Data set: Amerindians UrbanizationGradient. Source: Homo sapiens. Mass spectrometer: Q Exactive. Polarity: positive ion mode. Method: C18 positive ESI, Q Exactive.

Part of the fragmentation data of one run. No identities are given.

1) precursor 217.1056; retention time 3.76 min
84.9597:3 92.9500:3 111.0446:4 128.9509:5 146.9609:3 151.9376:6 151.9879:3 153.9761:3 155.0705:4 173.0816:4 176.9721:19 177.0083:3 178.8134:3 194.9829:5 203.0855:6 217.1044:100

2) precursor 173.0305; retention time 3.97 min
57.0705:11 59.0498:3 99.0035:8 122.0194:52 130.9669:4 132.0038:18 148.9774:30 149.9408:7 149.9806:2 150.0145:100 150.9755:16 173.0299:3

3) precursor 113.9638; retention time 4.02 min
62.0243:3 69.0704:3 71.0295:100 72.9375:7 79.0546:4 80.0347:26 81.9961:7 90.9478:4 91.0013:72 91.9997:11 96.0810:3 100.0066:6 100.0245:5

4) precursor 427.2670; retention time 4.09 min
51.0445:3 54.9863:3 101.0593:4 117.1382:3 162.1826:3 187.8286:4 211.9340:3 232.9278:21 250.9390:13 347.7979:3 427.2672:100

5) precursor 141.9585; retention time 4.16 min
56.9654:8 70.0130:12 79.0182:100 88.0233:66 97.0285:3

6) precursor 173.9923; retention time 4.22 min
84.9599:13 97.0076:4 99.0034:11 113.9638:5 122.0193:59 123.0230:2 131.9742:2 132.0037:19 141.0699:2 148.9774:5 149.9408:7 149.9815:4 150.0143:100 150.9755:59 151.0181:8 151.9373:2 159.9695:2 173.9914:6

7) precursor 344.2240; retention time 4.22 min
89.0598:13 109.1010:2 133.0858:10 190.9516:2 240.2325:100 241.2364:35 256.8818:4 274.9065:2 298.1073:76 299.1112:8 316.1177:42 327.2029:4

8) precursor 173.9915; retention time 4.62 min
64.9277:2 84.9600:10 90.9033:3 99.0035:12 113.9638:7 122.0193:60 123.0227:3 132.0038:18 141.9588:2 148.9774:3 149.9406:11 149.9810:2 150.0144:100 150.9755:81 151.0181:9 151.9379:6 173.9916:7

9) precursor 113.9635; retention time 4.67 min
62.0243:3 69.0704:3 71.0295:100 72.9375:6 79.0546:3 80.0347:30 81.9960:8 90.9478:2 91.0013:87 91.9997:11 94.0453:2 96.0809:3 100.0066:6 100.0244:5

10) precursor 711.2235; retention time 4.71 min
316.0856:15 328.0864:2 334.0961:5 346.0968:3 360.0755:2 370.0603:5 398.0917:100 399.0949:9 416.1023:34 417.1051:3 439.1174:3

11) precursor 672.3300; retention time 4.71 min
268.0969:100 269.1000:7 286.1072:49 287.1106:3 314.1384:47 315.1416:4

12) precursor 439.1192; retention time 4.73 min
298.0747:3 316.0858:29 328.0862:4 334.0964:11 346.0966:4 360.0761:3 370.0604:7 388.0704:2 398.0917:100 399.0951:8 416.1023:35 417.1048:3 439.1173:3

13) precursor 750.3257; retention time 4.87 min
69.0705:3 79.0543:4 81.0702:5 93.0699:4 95.0856:4 184.0741:12 185.0761:3 207.0428:3 336.1209:100 364.2587:3 387.2885:14 437.1932:17 463.8881:3 614.6430:3 623.0809:3

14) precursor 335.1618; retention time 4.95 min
308.0889:2 335.1618:100

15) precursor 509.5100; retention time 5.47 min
57.0341:3 73.0287:2 89.0598:2 133.0858:3 226.2172:14 243.2419:5 253.2643:33 254.2480:100 255.2518:5 271.2740:23 281.2945:30 282.2790:99 283.2821:5 299.3061:23 310.3116:10 509.5050:14

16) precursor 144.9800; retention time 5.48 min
62.9296:13 103.9557:12 121.9663:100 144.9823:7

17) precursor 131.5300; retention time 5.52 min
77.9990:6 87.0042:100 88.0043:25 89.0021:5 96.0094:12 97.0097:17 98.0073:4 99.0138:5 110.0201:4 111.0203:3 113.9638:38 115.9641:6

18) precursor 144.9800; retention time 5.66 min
62.9295:15 103.9557:14 121.9663:100 144.9823:6

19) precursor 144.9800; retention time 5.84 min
62.9295:14 103.9557:12 121.9662:100 144.9823:7

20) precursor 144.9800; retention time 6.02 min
62.9296:14 103.9557:13 121.9663:100 144.9823:7

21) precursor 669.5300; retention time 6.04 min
57.0704:5 59.0496:3 69.0451:30 71.0859:4 81.0702:4 213.0067:4 214.9864:6 229.0015:30 247.0125:10 248.9925:4 283.2634:5 311.2942:12 312.0574:4 339.2290:100 340.2318:11 397.3326:4 415.2269:5 507.4161:98 508.4182:11 583.4152:6 667.3071:3 669.5240:60

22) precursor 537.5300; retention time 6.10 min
281.2950:26 282.2789:100 283.2821:7 299.0616:2 299.3058:19 537.5350:6

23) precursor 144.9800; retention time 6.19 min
62.9295:15 103.9557:14 121.9663:100 144.9823:7

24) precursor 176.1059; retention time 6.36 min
54.0344:4 68.0499:5 82.0528:51 83.0607:4 93.0452:6 94.0527:23 95.0605:28 96.0683:3 108.0684:12 120.0556:6 122.0714:4 134.0714:49 135.0792:100 136.0857:5 148.0871:3 153.0897:5 161.0825:9 176.1059:84

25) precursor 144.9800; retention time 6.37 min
62.9295:15 103.9557:15 121.9663:100 144.9823:7

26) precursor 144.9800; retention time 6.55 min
62.9295:15 103.9557:15 121.9663:100 144.9823:7

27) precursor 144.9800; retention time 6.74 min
62.9295:14 103.9556:15 121.9662:100 144.9822:7

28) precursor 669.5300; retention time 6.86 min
59.0498:5 69.0452:27 198.9903:3 213.0066:4 214.9866:13 229.0013:25 247.0118:6 311.2928:10 312.2964:3 339.2286:100 340.2307:13 409.9175:3 415.2279:5 457.1137:4 507.4160:84 508.4197:13 513.2599:5 514.2634:3 569.3173:5 583.4194:4 653.4905:4 669.5249:84

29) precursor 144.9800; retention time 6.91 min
62.9295:14 103.9556:15 121.9662:100 144.9822:7

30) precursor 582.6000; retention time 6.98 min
281.2951:36 282.2784:100 283.2826:14 299.3054:28 300.3102:3 310.3105:3 537.5359:24 538.5381:5
